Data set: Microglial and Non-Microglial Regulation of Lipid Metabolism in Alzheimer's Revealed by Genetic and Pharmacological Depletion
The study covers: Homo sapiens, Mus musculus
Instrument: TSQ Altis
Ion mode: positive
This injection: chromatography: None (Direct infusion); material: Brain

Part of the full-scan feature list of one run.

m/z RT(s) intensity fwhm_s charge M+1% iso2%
959.3 60 2.8e5 248 1 69 -
990.9 60 2.7e5 251 - - -
966.0 60 2.7e5 257 - - -
698.9 60 2.5e5 243 - - -
995.8 60 2.3e5 272 - - -
872.1 302 2.5e5 9 1 88 -
824.0 303 2.2e5 246 - - -
907.1 303 1.5e5 5 - - -
869.9 303 2.9e5 248 - - -
869.1 303 2.0e5 4 - - -
833.0 304 2.0e5 4 - - -
986.8 305 2.9e5 261 - - -
851.9 305 2.7e5 10 - - -
903.1 305 2.5e5 7 - - -
865.0 305 2.4e5 5 - - -
943.2 306 1.6e5 6 - - -
621.8 307 2.7e5 8 - - -
894.2 307 2.6e5 255 - - -
952.3 307 2.1e5 6 - - -
614.8 307 3.0e5 8 - - -
924.4 307 2.6e5 33 - - -
668.7 307 2.2e5 6 - - -
978.6 307 2.1e5 10 - - -
863.8 307 2.0e5 11 - - -
843.9 308 2.6e5 16 - - -
941.2 308 2.5e5 260 - - -
928.5 308 2.5e5 10 - - -
875.9 308 2.4e5 5 - - -
956.1 308 2.4e5 14 - - -
917.0 308 2.3e5 14 - - -
638.7 309 2.3e5 6 - - -
925.9 309 2.0e5 10 - - -
963.1 310 2.3e5 6 - - -
825.1 310 2.2e5 13 - - -
720.9 311 3.0e5 11 - - -
749.9 311 2.8e5 7 - - -
963.9 311 2.7e5 18 - - -
843.3 311 2.7e5 11 - - -
994.8 311 2.2e5 15 - - -
890.0 311 2.2e5 7 - - -
862.0 311 2.1e5 18 - - -
834.0 312 3.0e5 14 - - -
960.2 312 2.8e5 9 - - -
983.3 312 2.4e5 26 - - -
833.3 313 2.8e5 10 - - -
762.0 313 2.6e5 6 - - -
968.0 313 2.4e5 11 - - -
996.9 313 1.9e5 4 - - -
911.8 314 2.8e5 23 - - -
821.0 314 2.8e5 14 1 78 -
977.2 314 2.6e5 3 - - -
954.6 314 2.5e5 15 - - -
904.4 314 2.4e5 18 - - -
967.0 314 2.4e5 4 - - -
883.1 315 3.0e5 7 - - -
887.2 315 2.8e5 12 - - -
867.0 315 2.6e5 17 - - -
610.6 315 2.4e5 6 - - -
915.7 315 2.7e5 13 - - -
851.1 315 2.7e5 7 - - -
708.9 315 2.6e5 7 - - -
921.1 315 2.6e5 7 - - -
913.2 316 2.0e5 12 - - -
955.4 316 1.8e5 15 - - -
897.9 317 2.9e5 18 - - -
919.5 317 2.8e5 271 - - -
907.1 317 2.4e5 6 - - -
972.1 317 1.7e5 4 - - -
964.8 318 2.8e5 46 - - -
910.0 318 2.7e5 15 - - -
647.9 318 2.6e5 11 - - -
907.9 318 2.3e5 18 - - -
802.0 318 2.2e5 9 - - -
934.1 318 2.1e5 12 - - -
926.9 318 2.1e5 18 - - -
863.0 318 2.1e5 5 - - -
962.3 318 2.0e5 14 - - -
977.7 318 1.8e5 5 - - -
917.8 319 2.5e5 266 - - -
809.2 319 2.5e5 7 - - -
654.1 319 2.8e5 6 - - -
926.5 319 2.7e5 45 - - -
984.6 319 2.6e5 35 - - -
667.9 319 2.1e5 11 - - -
880.8 320 2.9e5 22 1 83 -
925.2 320 2.6e5 22 - - -
885.9 320 2.4e5 7 - - -
910.6 321 3.0e5 27 - - -
870.9 321 2.8e5 5 - - -
847.7 321 2.1e5 6 - - -
981.1 321 1.6e5 7 - - -
810.1 322 2.9e5 15 - - -
866.0 322 2.3e5 9 - - -
869.2 322 2.2e5 14 - - -
919.1 322 2.1e5 5 - - -
782.9 322 2.0e5 8 - - -
978.0 322 1.9e5 5 - - -
881.7 323 3.0e5 24 - - -
750.2 323 2.9e5 12 - - -
913.6 323 2.9e5 35 - - -
920.1 323 2.7e5 10 - - -
890.3 323 2.1e5 5 - - -
857.1 323 2.8e5 11 - - -
856.3 323 2.4e5 4 - - -
922.0 323 2.4e5 10 - - -
954.2 323 2.3e5 13 1 96 -
927.2 323 2.3e5 10 - - -
957.1 323 2.0e5 11 - - -
976.1 323 2.0e5 15 - - -
989.1 323 1.9e5 22 - - -
896.9 323 1.9e5 3 - - -
972.6 324 2.7e5 9 - - -
846.1 324 2.5e5 8 - - -
949.5 324 2.4e5 12 - - -
951.2 325 3.0e5 12 - - -
879.3 325 2.7e5 8 - - -
764.8 325 2.6e5 6 - - -
878.2 325 2.6e5 17 - - -
939.2 325 2.6e5 14 - - -
803.0 325 2.1e5 16 - - -
852.9 326 3.0e5 7 - - -
718.9 327 3.0e5 9 - - -
971.0 327 2.3e5 12 - - -
889.1 327 2.3e5 9 - - -
762.9 327 2.2e5 6 - - -
883.0 327 2.1e5 5 - - -
918.1 327 1.9e5 13 - - -
986.6 327 1.8e5 14 - - -
612.5 327 2.9e5 13 - - -
623.9 327 2.9e5 5 - - -
888.1 327 2.5e5 13 - - -
823.2 327 2.4e5 11 - - -
998.5 327 2.3e5 30 - - -
923.3 327 2.1e5 21 - - -
913.0 327 2.0e5 6 - - -
836.2 328 3.0e5 8 - - -
909.2 328 2.7e5 21 - - -
900.3 328 1.8e5 8 - - -
983.7 329 3.0e5 26 - - -
837.8 329 3.0e5 7 - - -
982.3 329 3.0e5 14 - - -
707.9 329 3.0e5 7 - - -
887.6 329 2.8e5 17 - - -
914.6 330 3.0e5 66 - - -
753.8 330 2.9e5 10 - - -
834.4 330 2.3e5 6 - - -
937.3 330 2.1e5 30 - - -
976.6 330 2.1e5 26 - - -
852.2 331 2.6e5 10 - - -
873.8 331 2.0e5 6 - - -
922.6 331 3.0e5 40 - - -
863.9 331 2.3e5 19 - - -
610.6 332 2.8e5 10 - - -
689.9 333 2.9e5 6 - - -
895.2 333 2.6e5 14 - - -
668.7 333 2.1e5 6 - - -
984.3 333 2.0e5 10 - - -
889.5 334 3.0e5 42 - - -
904.8 334 2.7e5 10 - - -
882.0 334 2.5e5 18 - - -
978.0 334 2.1e5 6 - - -
665.7 335 2.9e5 10 - - -
894.4 335 2.7e5 12 - - -
884.9 335 2.5e5 34 - - -
955.3 335 2.4e5 22 - - -
896.1 335 2.0e5 7 - - -
941.0 335 1.7e5 5 - - -
967.7 336 2.8e5 24 - - -
964.3 336 2.4e5 12 - - -
980.1 336 2.3e5 15 - - -
953.1 336 1.9e5 8 - - -
619.9 337 2.7e5 10 - - -
859.7 337 2.7e5 11 - - -
972.8 337 2.5e5 23 - - -
899.5 338 2.8e5 6 - - -
965.2 338 2.8e5 14 - - -
864.3 338 2.7e5 4 - - -
935.9 338 2.7e5 8 - - -
825.1 338 2.2e5 11 - - -
875.0 338 2.1e5 6 - - -
835.9 338 1.5e5 6 - - -
819.1 339 3.0e5 10 - - -
870.1 339 2.8e5 14 - - -
852.4 339 2.8e5 11 - - -
732.9 339 2.8e5 10 - - -
822.1 339 2.8e5 13 - - -
907.2 339 2.2e5 8 1 91 -
986.5 339 2.1e5 4 - - -
887.3 339 2.7e5 8 1 83 -
998.7 339 2.5e5 46 - - -
916.3 339 2.0e5 9 - - -
709.4 340 2.9e5 17 - - -
934.6 340 2.8e5 33 - - -
996.2 340 2.6e5 18 - - -
745.1 340 2.6e5 5 - - -
940.1 340 2.3e5 8 - - -
866.2 340 2.2e5 7 - - -
933.2 340 2.1e5 13 - - -
881.1 341 2.5e5 3 - - -
993.7 341 2.4e5 9 - - -
988.3 341 2.0e5 6 - - -
763.1 341 2.0e5 6 - - -
893.1 341 1.9e5 22 - - -
865.7 342 3.0e5 14 - - -
890.5 342 2.9e5 57 - - -
906.4 342 2.7e5 30 - - -
905.7 342 2.5e5 6 - - -
970.1 342 2.3e5 7 - - -
991.6 342 2.1e5 26 - - -
845.0 342 1.9e5 8 - - -
976.2 342 1.6e5 6 - - -
938.7 343 2.6e5 34 - - -
977.3 343 2.2e5 16 - - -
919.1 343 2.0e5 19 - - -
622.6 343 1.6e5 4 - - -
868.3 343 3.0e5 13 - - -
916.7 343 3.0e5 22 - - -
925.0 344 2.4e5 8 - - -
623.9 345 2.6e5 18 - - -
997.1 345 2.3e5 5 - - -
762.0 345 1.6e5 5 - - -
612.7 347 3.0e5 6 - - -
937.0 347 2.6e5 3 - - -
823.0 347 2.0e5 7 - - -
999.0 347 2.0e5 9 - - -
709.7 347 2.8e5 14 - - -
920.4 347 2.7e5 15 - - -
908.9 347 2.6e5 10 - - -
980.0 347 2.5e5 6 1 88 -
994.4 347 2.1e5 14 - - -
844.7 348 2.9e5 6 - - -
778.1 348 2.9e5 10 - - -
962.4 348 2.3e5 13 - - -
901.2 349 2.6e5 17 - - -
952.6 349 2.6e5 11 - - -
918.0 349 2.5e5 18 - - -
913.0 349 2.2e5 21 - - -
960.2 349 1.7e5 6 - - -
864.1 349 1.7e5 6 - - -
753.8 350 2.8e5 5 - - -
732.0 350 2.4e5 10 - - -
837.1 350 1.6e5 13 - - -
867.8 351 2.7e5 16 - - -
927.1 351 2.2e5 12 - - -
937.1 351 2.2e5 13 - - -
861.0 351 2.1e5 8 - - -
934.9 352 2.6e5 7 - - -
973.6 352 2.5e5 35 - - -
937.7 353 2.9e5 16 - - -
993.3 353 2.4e5 32 - - -
939.7 354 2.9e5 26 - - -
877.9 354 2.8e5 11 - - -
984.8 354 2.8e5 6 - - -
975.1 354 2.7e5 6 - - -
953.4 354 2.4e5 26 - - -
746.9 354 2.3e5 8 - - -
977.5 354 2.0e5 7 - - -
868.3 355 2.8e5 14 - - -
865.7 355 2.8e5 14 - - -
894.1 355 2.7e5 11 - - -
883.0 355 2.7e5 16 - - -
963.4 355 2.1e5 14 - - -
830.9 356 2.9e5 17 - - -
995.7 356 2.6e5 14 - - -
802.8 356 2.4e5 11 - - -
733.9 356 2.2e5 7 - - -
990.3 356 2.1e5 43 - - -
949.1 356 1.6e5 6 - - -
887.7 356 2.8e5 47 - - -
934.7 356 2.7e5 10 - - -
880.2 356 2.6e5 14 - - -
898.3 356 2.4e5 4 - - -
907.0 356 2.2e5 18 - - -
981.1 356 2.0e5 6 - - -
869.2 357 2.5e5 8 - - -
881.3 358 3.0e5 13 - - -
979.6 358 2.7e5 29 - - -
977.0 358 2.5e5 14 - - -
834.1 359 2.8e5 7 - - -
858.9 359 2.4e5 8 - - -
897.0 360 2.8e5 9 - - -
976.4 360 2.7e5 13 - - -
899.2 360 2.7e5 22 - - -
938.7 360 2.3e5 7 - - -
998.0 360 2.3e5 31 - - -
969.2 360 1.1e5 5 - - -
920.7 360 3.0e5 23 - - -
896.2 360 2.9e5 13 - - -
874.9 360 2.4e5 14 - - -
986.6 361 2.6e5 38 - - -
903.9 361 2.5e5 6 - - -
959.5 362 2.8e5 20 - - -
875.5 362 2.7e5 55 - - -
879.1 362 2.7e5 10 - - -
691.1 362 2.6e5 7 - - -
846.9 362 2.1e5 8 - - -
719.1 363 2.7e5 10 - - -
919.8 363 2.7e5 15 - - -
872.2 363 2.7e5 10 - - -
888.9 363 2.6e5 8 - - -
884.2 363 2.5e5 19 1 90 -
966.1 363 1.9e5 7 - - -
989.1 363 1.7e5 4 - - -
954.5 364 2.6e5 57 - - -
950.3 364 2.1e5 14 - - -
877.1 364 1.9e5 9 - - -
940.6 364 2.9e5 35 - - -
960.5 364 2.5e5 26 - - -
994.7 364 2.5e5 14 - - -
698.0 364 2.5e5 6 - - -
939.2 365 3.0e5 14 - - -
852.1 365 2.8e5 10 - - -
993.8 365 2.5e5 23 - - -
978.3 365 2.4e5 37 - - -
621.8 366 2.7e5 7 - - -
919.4 366 2.7e5 35 - - -
677.9 366 2.5e5 6 - - -
963.1 366 1.7e5 5 - - -
642.9 367 2.8e5 8 - - -
900.8 367 2.7e5 6 - - -
942.3 367 2.5e5 14 - - -
941.4 367 2.4e5 12 - - -
861.9 367 2.3e5 14 - - -
895.0 367 1.8e5 4 - - -
952.4 368 3.0e5 42 - - -
867.1 368 2.6e5 12 - - -
980.7 368 2.6e5 52 - - -
917.6 368 2.5e5 20 - - -
832.8 368 2.4e5 5 - - -
914.2 368 2.2e5 6 - - -
972.3 368 2.1e5 6 - - -
958.2 368 1.8e5 6 - - -
941.7 369 2.9e5 22 - - -
608.5 369 2.8e5 5 - - -
864.9 369 2.8e5 18 - - -
900.5 369 2.7e5 10 - - -
905.7 369 2.7e5 26 - - -
982.0 369 2.3e5 14 - - -
802.0 369 2.2e5 6 - - -
959.0 369 2.0e5 6 - - -
937.5 370 2.9e5 8 1 82 -
897.2 370 2.7e5 10 - - -
971.2 370 2.1e5 15 - - -
912.2 371 2.2e5 4 - - -
985.4 371 2.0e5 7 - - -
855.2 372 2.7e5 8 - - -
733.1 372 2.6e5 4 - - -
916.4 372 2.6e5 29 - - -
938.0 372 2.8e5 38 - - -
992.2 372 2.5e5 10 - - -
973.0 372 1.8e5 6 - - -
810.2 373 2.9e5 9 - - -
874.1 373 2.8e5 19 - - -
984.1 373 2.0e5 6 - - -
838.9 374 2.8e5 4 - - -
689.9 374 2.7e5 6 - - -
955.0 374 2.6e5 17 - - -
935.0 374 2.6e5 10 - - -
883.3 374 2.3e5 15 - - -
943.0 374 2.2e5 20 - - -
996.2 374 2.1e5 9 - - -
957.0 374 2.0e5 7 - - -
970.1 374 2.0e5 17 - - -
663.9 374 1.7e5 7 - - -
610.8 375 3.0e5 13 - - -
923.9 375 2.9e5 26 - - -
998.6 375 2.6e5 15 - - -
834.0 375 2.5e5 6 - - -
928.5 375 2.4e5 3 - - -
949.8 375 2.4e5 14 - - -
830.0 376 3.0e5 6 - - -
698.8 376 2.5e5 6 - - -
857.1 376 1.9e5 10 - - -
974.0 376 2.4e5 33 - - -
897.9 376 2.4e5 15 - - -
684.9 376 2.0e5 14 - - -
846.9 377 3.0e5 8 - - -
620.0 377 2.7e5 19 - - -
624.1 377 2.3e5 15 - - -
982.3 377 1.9e5 10 - - -
980.3 377 1.6e5 14 - - -
649.9 378 2.9e5 6 - - -
876.7 378 2.9e5 80 - - -
992.6 378 2.8e5 14 - - -
916.9 378 2.6e5 30 - - -
920.5 378 2.5e5 19 - - -
995.2 378 2.0e5 61 - - -
989.5 378 1.9e5 15 - - -
940.2 379 2.5e5 17 - - -
838.0 379 2.2e5 7 - - -
878.9 379 1.6e5 6 - - -
822.0 380 2.9e5 4 - - -
875.1 380 2.4e5 5 - - -
984.9 380 2.2e5 10 - - -
964.2 380 1.9e5 5 - - -
721.1 380 3.0e5 8 - - -
863.5 380 2.9e5 56 - - -
868.1 380 2.8e5 10 - - -
916.0 380 2.5e5 4 - - -
934.5 380 2.5e5 26 - - -
